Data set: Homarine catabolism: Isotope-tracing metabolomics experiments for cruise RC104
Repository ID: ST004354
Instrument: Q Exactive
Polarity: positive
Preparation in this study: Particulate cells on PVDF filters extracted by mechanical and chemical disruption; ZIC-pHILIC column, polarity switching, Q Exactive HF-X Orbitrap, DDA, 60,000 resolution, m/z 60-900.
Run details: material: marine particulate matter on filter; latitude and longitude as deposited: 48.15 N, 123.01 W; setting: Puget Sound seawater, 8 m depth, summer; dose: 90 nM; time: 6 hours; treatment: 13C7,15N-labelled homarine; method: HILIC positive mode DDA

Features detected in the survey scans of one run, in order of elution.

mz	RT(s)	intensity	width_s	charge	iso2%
124.0410	14	7.2e3	12	-	-
83.0560	17	2.0e4	13	-	-
195.1225	18	7.3e3	6	-	-
82.8654	21	6.5e3	27	-	-
83.0470	21	6.3e3	40	-	-
195.1227	45	1.1e4	16	-	-
209.1649	50	6.1e3	37	-	-
195.1228	57	9.2e3	18	-	-
111.0395	62	7.8e3	34	-	-
114.5586	69	6.8e3	36	-	-
461.2725	77	1.2e4	15	-	-
242.2226	77	6.6e3	33	-	-
415.2111	78	2.6e4	32	1	-
73.0403	78	6.4e3	51	-	-
301.9862	80	9.2e3	4	-	-
460.2689	81	4.3e4	18	-	-
455.1886	81	7.1e3	12	-	-
243.1828	83	4.3e4	32	-	-
382.2797	83	1.4e4	27	-	-
462.2364	83	1.0e4	13	-	-
432.2379	84	4.5e4	32	1	41
464.2523	84	3.4e4	18	1	-
393.1946	84	3.3e4	30	-	-
522.2941	84	1.9e4	22	-	-
442.3374	84	1.7e4	25	-	-
404.1947	84	1.2e4	13	-	-
479.2680	84	8.8e3	21	-	-
586.2705	84	8.3e3	15	-	-
352.2690	84	7.1e3	11	-	-
364.1962	86	6.1e4	33	1	-
384.2952	86	6.0e4	26	1	-
408.2225	86	4.8e4	38	-	-
479.2996	86	2.4e4	12	-	-
470.2596	86	1.1e4	27	-	-
492.2830	86	9.5e3	12	-	-
293.1906	86	9.3e3	18	-	-
412.3266	86	7.1e3	12	-	-
368.2641	86	6.5e3	13	-	-
640.3174	86	6.3e3	18	-	-
354.2847	87	3.2e4	18	-	-
367.2688	87	1.6e4	24	-	-
331.2087	87	1.3e4	18	-	-
215.0892	87	9.6e3	25	-	-
473.2647	87	8.1e3	15	-	-
610.3066	87	6.8e3	11	-	-
406.2105	89	3.7e4	12	-	-
177.0545	89	1.7e4	50	-	-
456.2234	89	1.5e4	19	-	-
516.2913	89	1.3e4	27	-	-
294.2272	89	1.1e4	15	-	-
325.2412	89	8.3e3	15	-	-
243.6844	90	1.6e4	30	-	-
636.3224	90	9.8e3	12	-	-
421.2575	92	3.3e4	12	-	-
586.3068	92	3.2e4	27	1	-
348.1684	92	1.3e4	12	-	-
376.2002	92	1.1e4	9	-	-
273.1670	92	8.7e3	6	-	-
682.3640	92	8.2e3	14	-	-
566.3168	92	6.6e3	9	-	-
326.2534	93	5.9e4	26	-	-
478.2645	93	3.3e4	37	-	-
354.2118	93	3.2e4	32	-	-
296.2429	93	2.9e4	21	-	-
249.2058	93	2.6e4	25	-	-
398.1814	93	1.6e4	16	-	-
380.2428	93	1.3e4	28	-	-
378.2271	93	1.2e4	28	-	-
352.2479	93	1.1e4	24	-	-
376.2479	93	6.9e3	12	-	-
432.2621	95	2.7e4	25	-	-
268.2116	95	2.2e4	26	-	-
524.2700	95	2.1e4	32	-	-
163.0752	95	1.6e4	34	-	-
364.2325	95	1.2e4	25	-	-
172.1695	95	1.0e4	15	-	-
548.2699	95	1.0e4	10	-	-
668.3484	95	7.5e3	21	-	-
324.2378	96	3.9e4	30	-	-
310.1857	96	3.4e4	22	-	-
98.9846	96	2.5e4	34	-	-
300.2166	96	2.4e4	25	-	-
509.2700	96	2.2e4	18	-	-
249.1694	96	1.9e4	20	-	-
266.2323	96	1.7e4	23	-	-
330.2636	96	1.5e4	31	-	-
406.2219	96	1.1e4	31	-	-
366.1908	96	1.1e4	14	-	-
376.2115	96	9.9e3	21	-	-
348.2014	98	4.9e4	28	-	-
344.2100	98	3.3e4	19	-	-
303.1436	98	2.9e4	32	-	-
396.2225	98	2.8e4	28	-	-
552.3013	98	2.4e4	28	-	-
341.1997	98	2.0e4	14	-	-
223.0963	98	1.7e4	69	-	-
398.2381	98	1.7e4	22	-	-
255.1588	98	1.5e4	22	-	-
224.1855	98	1.3e4	23	-	-
389.1799	98	1.3e4	13	-	-
239.1639	98	1.3e4	29	-	-
396.2378	98	1.3e4	26	-	-
239.0887	98	1.2e4	18	-	-
327.1410	98	1.1e4	16	-	-
209.1535	98	1.1e4	44	-	-
510.2542	98	1.0e4	22	-	-
335.1696	98	8.4e3	13	-	-
433.2065	99	5.5e4	19	1	-
211.0964	99	2.9e4	25	-	-
158.1539	99	2.6e4	25	-	-
149.0597	99	2.2e4	23	-	-
207.1590	99	2.0e4	20	-	-
366.2270	99	1.6e4	41	-	-
101.0601	99	1.5e4	31	-	-
612.3223	99	1.3e4	28	-	-
512.2370	99	1.3e4	11	-	-
239.1276	99	1.3e4	37	-	-
398.2744	99	1.2e4	11	-	-
566.2803	99	1.2e4	19	-	-
362.1958	99	1.1e4	21	-	-
284.1853	99	1.0e4	28	-	-
345.1516	99	1.0e4	11	-	-
312.2165	99	9.7e3	20	-	-
362.2321	99	9.3e3	19	-	-
360.2166	99	8.7e3	13	-	-
243.1226	99	8.6e3	9	-	-
390.2272	99	8.3e3	21	-	-
263.1640	99	7.3e3	10	-	-
424.2173	101	6.1e4	19	1	-
296.1701	101	5.2e4	29	-	-
388.2360	101	4.2e4	20	-	-
111.0443	101	4.1e4	25	-	-
342.2271	101	1.8e4	41	-	-
478.2280	101	1.7e4	25	-	-
302.2323	101	1.7e4	28	-	-
346.2220	101	1.6e4	54	-	-
288.2166	101	1.3e4	28	-	-
354.2272	101	1.3e4	23	-	-
352.1599	101	1.2e4	16	-	-
594.3116	101	1.1e4	24	-	-
398.2535	101	1.1e4	19	-	-
279.1434	101	1.1e4	10	-	-
392.2274	101	1.1e4	26	-	-
342.2482	101	1.1e4	11	-	-
540.3012	101	1.0e4	18	-	-
308.2064	101	1.0e4	24	-	-
392.2429	101	9.9e3	25	-	-
87.0445	101	9.8e3	29	-	-
384.2012	101	8.0e3	19	-	-
253.1643	102	5.9e4	19	-	-
261.1330	102	5.8e4	19	-	-
318.2272	102	4.8e4	25	-	-
372.2225	102	4.1e4	22	-	-
358.2431	102	4.1e4	22	-	-
197.1171	102	3.2e4	34	-	-
338.2168	102	2.3e4	35	-	-
436.2174	102	2.2e4	36	-	-
340.2114	102	2.2e4	29	-	-
318.1908	102	2.1e4	40	-	-
366.1756	102	2.0e4	42	-	-
382.2069	102	2.0e4	28	-	-
356.1911	102	1.9e4	20	-	-
199.0964	102	1.6e4	35	-	-
191.1276	102	1.4e4	20	-	-
358.2220	102	1.4e4	31	-	-
242.1749	102	1.3e4	22	-	-
436.2538	102	1.3e4	26	-	-
402.2696	102	1.3e4	18	-	-
380.2792	102	1.2e4	22	-	-
409.2260	102	1.1e4	28	-	-
380.2063	102	1.1e4	24	-	-
237.1484	102	9.4e3	23	-	-
580.2961	102	9.1e3	19	-	-
471.2515	102	8.9e3	11	-	-
360.2377	102	8.2e3	16	-	-
229.1069	103	5.3e4	26	-	-
283.1901	103	3.7e4	20	-	-
265.1464	103	3.0e4	13	-	-
432.2801	103	3.0e4	25	-	-
183.1015	103	2.9e4	33	-	-
416.2487	103	2.9e4	19	-	-
298.1857	103	2.1e4	16	-	-
506.2594	103	2.1e4	23	-	-
280.1752	103	1.9e4	28	-	-
221.1696	103	1.9e4	35	-	-
309.1731	103	1.5e4	26	-	-
364.2115	103	1.5e4	31	-	-
115.0756	103	1.5e4	38	-	-
410.2534	103	1.4e4	38	-	-
326.2323	103	1.3e4	22	-	-
344.2427	103	1.3e4	41	-	-
237.1331	103	1.3e4	10	-	-
476.3064	103	1.3e4	23	-	-
209.1171	103	1.3e4	23	-	-
256.1541	103	1.2e4	13	-	-
476.2885	103	1.2e4	28	-	-
356.2064	103	1.2e4	44	-	-
394.2221	103	1.1e4	25	-	-
508.2751	103	1.1e4	25	-	-
352.2115	103	1.1e4	34	-	-
371.2102	103	1.0e4	13	-	-
330.1906	103	9.4e3	14	-	-
398.2169	103	9.1e3	20	-	-
180.1017	103	8.6e3	7	-	-
464.2126	103	8.6e3	34	-	-
207.1379	103	8.4e3	11	-	-
226.1647	105	5.9e4	17	-	-
100.0478	105	2.4e4	23	-	-
216.1957	105	1.8e4	25	-	-
371.1825	105	1.7e4	20	-	-
363.2159	105	1.5e4	6	-	-
314.1958	105	1.5e4	39	-	-
121.1013	105	1.4e4	33	-	-
494.2595	105	1.3e4	32	-	-
406.2431	105	1.3e4	31	-	-
305.1591	105	1.3e4	17	-	-
297.1906	105	1.2e4	13	-	-
149.1172	105	1.0e4	10	-	-
424.1844	106	2.0e4	17	-	-
311.1697	106	1.2e4	16	-	-
225.1483	106	1.1e4	23	-	-
321.1540	108	5.9e4	14	1	-
524.2336	108	1.7e4	23	-	-
538.2856	108	1.4e4	35	-	-
394.2585	108	1.4e4	32	-	-
418.2465	108	1.4e4	20	-	-
330.2271	108	1.3e4	38	-	-
343.1359	108	1.2e4	9	-	-
584.2909	108	1.1e4	14	-	-
246.2426	109	2.2e4	41	-	-
552.2649	109	2.2e4	22	-	-
480.2436	109	1.7e4	31	-	-
200.1644	109	1.5e4	23	-	-
223.1538	109	1.3e4	13	-	-
466.2281	109	1.2e4	17	-	-
103.0757	109	1.2e4	19	-	-
322.1646	109	1.1e4	18	-	-
298.2010	109	1.1e4	29	-	-
187.0964	109	1.1e4	22	-	-
312.1801	109	1.0e4	42	-	-
286.2009	109	9.3e3	15	-	-
116.1072	109	8.8e3	19	-	-
241.1432	109	8.5e3	13	-	-
422.2380	111	4.5e4	19	-	-
165.1121	111	3.9e4	13	-	-
182.1386	111	3.1e4	13	-	-
532.2962	111	2.7e4	18	-	-
272.1853	111	2.7e4	41	-	-
291.1435	111	2.2e4	13	-	-
274.2010	111	2.1e4	29	-	-
336.2014	111	1.9e4	25	-	-
119.0857	111	1.7e4	58	-	-
142.0974	111	1.6e4	10	-	-
390.1755	111	1.4e4	20	-	-
340.2327	111	1.4e4	22	-	-
350.1959	111	1.4e4	43	-	-
169.0858	111	1.4e4	45	-	-
241.1795	111	1.4e4	10	-	-
169.1222	111	1.2e4	38	-	-
252.1438	111	1.2e4	21	-	-
372.2377	111	1.1e4	23	-	-
332.2791	111	8.7e3	14	-	-
191.0306	112	3.5e4	25	-	-
312.2014	112	3.3e4	18	-	-
394.2068	112	2.9e4	33	-	-
294.1543	112	2.2e4	18	-	-
238.2011	112	1.9e4	23	-	-
328.2592	112	1.6e4	22	-	-
215.1753	114	5.4e4	21	-	-
109.1014	114	5.3e4	46	-	-
327.2009	114	3.8e4	18	-	-
482.2593	114	3.1e4	18	-	-
295.1572	114	2.6e4	16	-	-
217.1908	114	2.5e4	32	-	-
454.2279	114	2.3e4	21	-	-
360.2012	114	1.4e4	30	-	-
171.1015	114	1.3e4	33	-	-
214.1436	114	1.2e4	16	-	-
137.0961	114	1.1e4	28	-	-
187.1440	115	4.9e4	25	-	-
276.1805	115	2.8e4	23	-	-
328.2326	115	2.5e4	15	-	-
285.2056	115	1.8e4	18	-	-
380.1582	115	1.7e4	16	-	-
418.2067	115	1.7e4	24	-	-
420.2223	115	1.7e4	35	-	-
374.2193	115	1.7e4	35	-	-
304.2478	115	1.6e4	35	-	-
152.1069	115	1.4e4	26	-	-
229.1432	115	1.4e4	28	-	-
223.1327	115	1.3e4	28	-	-
163.1116	115	1.2e4	22	-	-
169.1334	115	1.1e4	23	-	-
99.0557	115	1.0e4	16	-	-
212.0739	115	8.8e3	12	-	-
181.1222	116	2.5e4	29	-	-
267.1952	116	1.5e4	32	-	-
171.1378	116	1.3e4	26	-	-
400.2326	116	1.1e4	28	-	-
222.1697	116	1.1e4	13	-	-
135.0804	116	1.1e4	26	-	-
298.1646	116	9.3e3	16	-	-
314.1593	116	8.3e3	10	-	-
167.1066	118	6.0e4	26	-	-
348.2741	118	4.0e4	19	-	-
185.1171	118	3.2e4	23	-	-
223.1175	118	2.8e4	17	-	-
326.1806	118	2.4e4	22	-	-
240.1440	118	2.4e4	9	-	-
440.2124	118	2.1e4	17	-	-
124.1122	118	1.8e4	23	-	-
280.1388	118	1.7e4	22	-	-
233.1018	118	1.6e4	21	-	-
208.1542	118	1.4e4	42	-	-
123.1169	118	1.4e4	49	-	-
139.1117	118	1.3e4	21	-	-
380.2276	118	1.3e4	24	-	-
328.1752	118	1.1e4	13	-	-
231.0059	118	1.1e4	19	-	-
252.9903	119	3.6e4	25	-	-
248.1854	119	3.2e4	23	-	-
348.1649	119	3.0e4	22	-	-
215.9782	119	2.8e4	29	-	-
378.2118	119	1.8e4	42	-	-
268.1752	119	1.6e4	12	-	-
328.2114	119	1.1e4	48	-	-
251.1307	121	3.7e4	17	-	-
316.2116	121	2.5e4	47	-	-
624.3222	121	1.5e4	15	-	-
180.1746	121	1.5e4	13	-	-
342.1907	121	1.1e4	12	-	-
390.2117	121	8.2e3	12	-	-
376.1962	123	4.8e4	20	-	-
229.1909	123	1.4e4	45	-	-
143.0702	123	9.0e3	7	-	-
131.0855	123	7.8e3	22	-	-
596.2907	124	1.6e4	20	-	-
329.2430	124	1.5e4	14	-	-
93.0703	124	1.4e4	54	-	-
526.3372	124	1.3e4	19	-	-
220.1542	124	1.2e4	20	-	-
152.1280	125	3.7e4	22	-	-
191.0913	125	3.6e4	16	-	-
226.1284	125	2.5e4	17	-	-
95.0496	125	2.5e4	54	-	-
271.1175	125	1.7e4	17	-	-
362.2169	125	1.4e4	49	-	-
111.0807	125	1.4e4	51	-	-
206.1386	125	8.5e3	8	-	-
118.0320	125	8.1e3	7	-	-
116.1071	125	7.4e3	8	-	-
135.1015	127	4.0e4	28	-	-
442.2279	127	2.4e4	23	-	-
304.1751	127	2.1e4	54	-	-
294.0167	127	1.7e4	25	-	-
186.1487	127	1.4e4	30	-	-
404.1910	127	1.3e4	17	-	-
94.0530	127	1.2e4	14	-	-
512.2338	127	1.1e4	13	-	-
334.1857	128	5.1e4	19	-	-
158.1175	128	3.6e4	42	-	-
276.0662	128	2.4e4	23	-	-
409.2208	128	2.2e4	14	-	-
336.1319	128	1.6e4	11	-	-
362.1804	128	1.6e4	26	-	-
194.4194	128	1.5e4	11	-	-
195.8295	128	1.4e4	11	-	-
143.1066	128	1.4e4	22	-	-
85.0653	128	1.4e4	16	-	-
268.9643	128	1.2e4	14	-	-
399.1260	128	1.2e4	13	-	-
75.0559	128	1.2e4	11	-	-
250.1647	128	9.2e3	9	-	-
219.0568	130	5.4e4	11	-	-
284.2063	130	4.9e4	19	-	-
282.1544	130	3.5e4	23	-	-
160.1331	130	3.3e4	19	-	-
191.1390	130	1.8e4	13	-	-
470.3698	130	1.7e4	22	-	-
566.4273	130	1.6e4	23	-	-
265.1643	130	1.6e4	11	-	-
300.1801	130	1.5e4	44	-	-
72.0450	130	1.4e4	20	-	-
215.1276	130	1.4e4	26	-	-
278.1959	130	1.4e4	11	-	-
360.2224	130	1.3e4	11	-	-
359.1333	130	1.3e4	10	-	-
372.2740	130	1.2e4	14	-	-
98.0717	130	1.1e4	11	-	-
189.0941	130	1.1e4	11	-	-
166.0862	130	1.1e4	13	-	-
332.1851	130	9.9e3	13	-	-
360.2376	130	9.9e3	11	-	-
126.0775	130	9.5e3	9	-	-
246.2061	131	4.6e4	27	-	-
107.0706	131	3.3e4	25	-	-
83.0560	131	2.3e4	51	-	-
288.1802	131	2.2e4	44	-	-
147.1127	131	1.5e4	16	-	-
140.1069	131	1.2e4	10	-	-
